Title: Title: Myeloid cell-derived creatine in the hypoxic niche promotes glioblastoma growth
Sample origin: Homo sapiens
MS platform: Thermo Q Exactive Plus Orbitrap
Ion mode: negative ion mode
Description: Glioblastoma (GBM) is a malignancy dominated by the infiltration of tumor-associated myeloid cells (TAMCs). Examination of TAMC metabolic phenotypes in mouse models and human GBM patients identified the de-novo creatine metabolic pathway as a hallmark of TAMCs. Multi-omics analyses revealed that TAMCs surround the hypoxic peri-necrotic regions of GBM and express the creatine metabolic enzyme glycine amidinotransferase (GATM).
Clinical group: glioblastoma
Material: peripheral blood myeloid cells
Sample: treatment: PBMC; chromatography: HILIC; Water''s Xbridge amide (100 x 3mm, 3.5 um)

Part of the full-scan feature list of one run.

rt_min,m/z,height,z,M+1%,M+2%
0.80,100.040,1.9e4,-,-,-
0.84,119.172,8.2e4,-,-,-
0.84,117.976,1.6e4,-,-,-
0.84,65.999,1.2e4,-,-,-
0.87,165.067,2.5e4,-,-,-
0.87,266.090,1.7e4,-,-,-
0.90,119.070,1.2e5,-,-,-
0.90,182.835,1.9e4,-,-,-
0.90,159.066,1.7e4,-,-,-
0.90,219.008,1.6e4,-,-,-
0.93,287.912,2.5e4,-,-,-
0.93,269.212,1.7e4,-,-,-
0.93,140.972,1.6e4,-,-,-
0.93,124.052,1.5e4,-,-,-
0.96,268.901,2.4e4,-,-,-
0.96,155.008,2.3e4,-,-,-
0.96,214.950,2.0e4,-,-,-
0.99,99.008,2.3e4,-,-,-
1.03,119.018,1.6e5,1,11,-
1.03,118.989,4.1e4,-,-,-
1.03,258.765,1.7e4,-,-,-
1.03,131.957,1.6e4,-,-,-
1.03,93.009,1.4e4,-,-,-
1.06,61.020,5.1e4,-,-,-
1.06,194.989,2.0e4,-,-,-
1.06,104.035,2.0e4,-,-,-
1.09,129.092,2.3e4,-,-,-
1.09,210.938,1.4e4,-,-,-
1.12,312.927,2.7e4,-,-,-
1.15,119.049,5.4e4,-,-,-
1.15,174.004,1.9e4,-,-,-
1.18,71.991,1.9e4,-,-,-
1.18,140.072,1.6e4,-,-,-
1.22,156.985,4.1e4,-,-,-
1.22,92.012,3.4e4,-,-,-
1.22,315.254,2.6e4,-,-,-
1.22,364.890,2.4e4,-,-,-
1.25,82.954,8.5e4,-,-,-
1.25,113.055,6.9e4,-,-,-
1.25,232.979,2.6e4,-,-,-
